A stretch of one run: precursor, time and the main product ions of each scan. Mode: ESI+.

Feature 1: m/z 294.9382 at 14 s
Mz <- c(80.948, 82.945, 90.977, 120.003, 159.998, 165.000, 169.986, 177.024, 177.061, 178.064)
ab <- c(100.0, 45.5, 10.9, 40.9, 5.0, 8.5, 42.0, 42.6, 70.8, 8.0)

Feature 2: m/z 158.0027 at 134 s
Mz <- c(55.935, 78.997, 97.008, 106.992, 113.964, 125.002, 128.951, 131.974, 135.945, 146.961)
ab <- c(39.6, 17.1, 52.1, 92.2, 61.2, 100.0, 56.6, 22.3, 24.3, 18.0)

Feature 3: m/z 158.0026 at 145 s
Mz <- c(55.935, 78.997, 90.977, 97.008, 106.992, 113.964, 125.002, 128.951, 131.974, 135.945)
ab <- c(29.9, 16.4, 16.3, 45.1, 83.3, 50.0, 100.0, 50.1, 22.7, 22.8)

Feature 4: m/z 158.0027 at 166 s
Mz <- c(55.935, 78.998, 90.977, 97.008, 106.992, 113.964, 125.002, 128.951, 131.974, 135.945)
ab <- c(25.7, 15.8, 27.4, 51.4, 81.0, 42.5, 100.0, 39.7, 17.7, 16.4)

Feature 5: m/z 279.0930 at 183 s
Mz <- c(80.948, 82.945, 90.977, 120.081, 144.927, 149.023, 164.921, 219.057, 220.060, 279.093)
ab <- c(22.9, 13.4, 7.0, 3.7, 3.0, 9.6, 2.4, 25.8, 3.0, 100.0)

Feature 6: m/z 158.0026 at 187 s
Mz <- c(55.935, 72.081, 90.977, 97.008, 106.992, 113.964, 125.002, 128.951, 131.974, 135.945)
ab <- c(27.7, 15.5, 19.1, 48.2, 85.7, 31.3, 100.0, 36.4, 18.2, 17.1)

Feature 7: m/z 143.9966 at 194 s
Mz <- c(55.055, 72.081, 84.960, 100.112, 102.970, 114.115, 120.024, 120.981, 121.966, 122.019)
ab <- c(7.0, 17.6, 60.3, 100.0, 11.0, 38.5, 16.4, 6.0, 23.6, 6.1)

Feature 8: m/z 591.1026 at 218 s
Mz <- c(80.948, 118.971, 187.242, 347.083, 348.086, 367.113, 411.223, 502.483, 530.816, 538.532)
ab <- c(10.3, 11.2, 8.9, 100.0, 14.5, 14.6, 8.5, 9.1, 8.2, 8.2)

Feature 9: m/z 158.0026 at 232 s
Mz <- c(55.935, 72.081, 78.998, 90.977, 97.008, 106.992, 113.964, 125.002, 128.951, 131.974)
ab <- c(15.5, 21.2, 14.3, 83.6, 45.1, 76.0, 32.6, 100.0, 19.6, 15.6)

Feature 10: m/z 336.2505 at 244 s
Mz <- c(60.945, 80.948, 82.945, 90.977, 101.060, 101.115, 207.803, 275.993, 336.250)
ab <- c(2.5, 35.5, 4.6, 10.6, 8.3, 2.7, 3.2, 3.5, 100.0)

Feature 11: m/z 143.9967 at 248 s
Mz <- c(62.930, 72.081, 84.960, 100.112, 102.970, 103.956, 114.115, 120.024, 121.966, 122.019)
ab <- c(8.1, 15.8, 36.1, 100.0, 5.7, 13.1, 20.0, 8.6, 55.5, 3.9)

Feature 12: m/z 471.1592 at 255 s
Mz <- c(104.992, 116.992, 118.972, 167.044, 221.003, 295.127, 296.131)
ab <- c(4.7, 4.8, 6.5, 2.8, 11.3, 100.0, 18.8)

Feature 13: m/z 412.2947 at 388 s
Mz <- c(80.948, 82.945, 90.977, 140.068, 158.964, 216.922, 277.963, 376.318, 377.322, 412.296)
ab <- c(15.6, 9.4, 31.3, 5.3, 3.3, 5.2, 3.0, 100.0, 24.2, 9.1)

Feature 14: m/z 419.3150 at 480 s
Mz <- c(57.071, 71.086, 72.089, 85.102, 91.876, 149.023, 150.027, 211.011)
ab <- c(31.7, 61.8, 2.4, 35.1, 2.2, 100.0, 7.8, 2.1)

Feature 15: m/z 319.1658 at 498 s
Mz <- c(90.977, 107.061, 182.894, 184.889, 213.113, 252.876, 319.166)
ab <- c(4.3, 0.9, 1.4, 39.9, 1.6, 4.4, 100.0)

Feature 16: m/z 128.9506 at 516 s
Mz <- c(77.999, 86.007, 87.004, 96.010, 111.968, 113.964)
ab <- c(7.7, 6.2, 100.0, 12.8, 4.5, 68.6)

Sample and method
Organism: Homo sapiens
MS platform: Q Exactive
Material: blood plasma
Data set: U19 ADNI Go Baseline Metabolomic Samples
